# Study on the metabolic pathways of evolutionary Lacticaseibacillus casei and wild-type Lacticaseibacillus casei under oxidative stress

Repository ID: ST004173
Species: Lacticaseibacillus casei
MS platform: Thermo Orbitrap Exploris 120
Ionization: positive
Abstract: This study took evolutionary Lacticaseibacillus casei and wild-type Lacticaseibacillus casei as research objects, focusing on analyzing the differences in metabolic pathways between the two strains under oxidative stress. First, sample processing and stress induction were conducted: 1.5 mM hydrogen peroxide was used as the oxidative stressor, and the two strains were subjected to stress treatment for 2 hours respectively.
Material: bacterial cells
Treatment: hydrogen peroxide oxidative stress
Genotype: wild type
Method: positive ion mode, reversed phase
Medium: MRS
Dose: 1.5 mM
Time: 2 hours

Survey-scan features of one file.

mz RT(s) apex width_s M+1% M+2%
697.3407 190 2.9e6 2 73 -
526.3618 190 2.6e6 2 - -
213.1233 190 2.4e6 3 - -
679.3494 190 2.4e6 2 - -
463.2199 190 2.4e6 2 - -
209.1385 190 2.4e6 2 - -
662.8182 190 2.3e6 4 87 -
836.3867 190 2.1e6 2 - -
939.9270 190 2.0e6 2 167 -
292.6557 190 2.0e6 2 - -
385.2449 190 2.0e6 2 - -
493.2566 190 2.0e6 2 - -
691.3296 190 6.6e6 3 72 -
501.2673 190 6.0e6 3 - -
280.1294 190 5.8e6 2 - -
504.2300 190 4.0e6 3 27 -
846.7461 190 3.5e6 2 144 -
258.6608 190 3.4e6 3 30 -
417.7092 190 3.4e6 2 - -
578.2909 190 3.1e6 2 53 -
212.1338 190 2.5e6 3 - -
614.3151 190 2.5e6 3 - -
388.2194 190 2.4e6 2 - -
442.2156 190 2.4e6 4 - -
474.7435 190 2.1e6 2 - -
642.8201 190 2.0e6 2 - -
464.7462 190 2.0e6 2 - -
229.6579 190 2.0e6 2 - -
571.2727 190 2.0e6 2 - -
592.2728 190 7.5e6 2 30 -
599.2998 190 5.7e6 2 75 -
814.8823 190 4.8e6 3 103 -
471.2566 190 4.3e6 2 - -
346.2339 190 3.5e6 2 - -
786.3635 190 3.3e6 4 65 -
541.5978 190 2.8e6 3 79 -
737.3402 190 2.4e6 2 66 -
713.3470 190 2.4e6 3 59 -
453.2338 190 2.3e6 2 - -
362.1926 190 2.2e6 2 - -
426.2167 190 2.0e6 2 - -
346.1976 190 9.5e6 2 15 -
486.2564 190 7.2e6 2 23 -
262.1188 190 5.7e6 2 - -
790.3763 190 4.7e6 3 139 -
429.2346 190 4.7e6 3 - -
368.1455 190 4.6e6 2 - -
558.2767 190 4.3e6 2 27 -
201.1235 190 4.0e6 2 - -
405.2119 190 3.7e6 2 49 -
453.2037 190 2.4e6 2 - -
342.6875 190 2.1e6 1 - -
831.3841 190 2.0e6 3 70 -
298.5203 191 6.2e6 2 40 -
357.1771 191 5.9e6 2 - -
362.7593 191 4.4e6 1 52 -
624.3369 191 3.4e6 3 - -
667.3115 191 3.4e6 2 48 -
310.1400 191 2.9e6 2 - -
282.1345 191 2.8e6 4 - -
447.2770 191 2.6e6 2 61 -
393.2240 191 2.3e6 2 - -
371.1933 191 2.1e6 1 - -
712.3662 191 2.1e6 2 - -
401.2394 191 2.0e6 2 - -
242.1752 191 1.5e7 2 52 -
261.1447 191 9.1e6 2 - -
264.1450 191 7.7e6 2 25 -
293.1134 191 5.2e6 2 - -
625.7996 191 4.3e6 3 71 -
634.2831 191 3.2e6 2 40 -
673.3154 191 2.6e6 4 - -
229.1261 191 2.5e6 2 - -
772.0379 191 2.1e6 3 - -
690.3264 191 1.2e7 2 67 -
451.2194 191 1.1e7 2 28 -
378.2029 191 1.0e7 3 21 -
490.7383 191 6.5e6 2 58 -
497.2728 191 4.3e6 3 26 -
389.2398 191 3.1e6 3 - -
295.1292 191 2.6e6 2 - -
334.4792 191 2.0e6 5 - -
800.3884 192 1.4e7 2 105 -
685.3526 192 1.1e7 2 34 -
263.9352 192 1.0e7 2 - -
882.4699 192 7.9e6 2 49 -
589.2874 192 4.2e6 3 48 -
242.1502 192 3.4e6 2 - -
573.2843 192 3.0e6 3 67 -
197.1286 192 2.9e6 2 - -
630.3078 192 2.9e6 2 41 -
343.1796 192 2.8e6 2 - -
289.1440 192 2.7e6 2 - -
243.6861 192 2.6e6 2 - -
323.1706 192 2.2e6 2 - -
819.3976 192 2.1e6 2 84 -
532.7733 192 8.8e6 2 44 -
472.2408 192 5.9e6 2 28 -
661.8152 192 4.7e6 2 77 -
424.2019 192 4.5e6 2 44 -
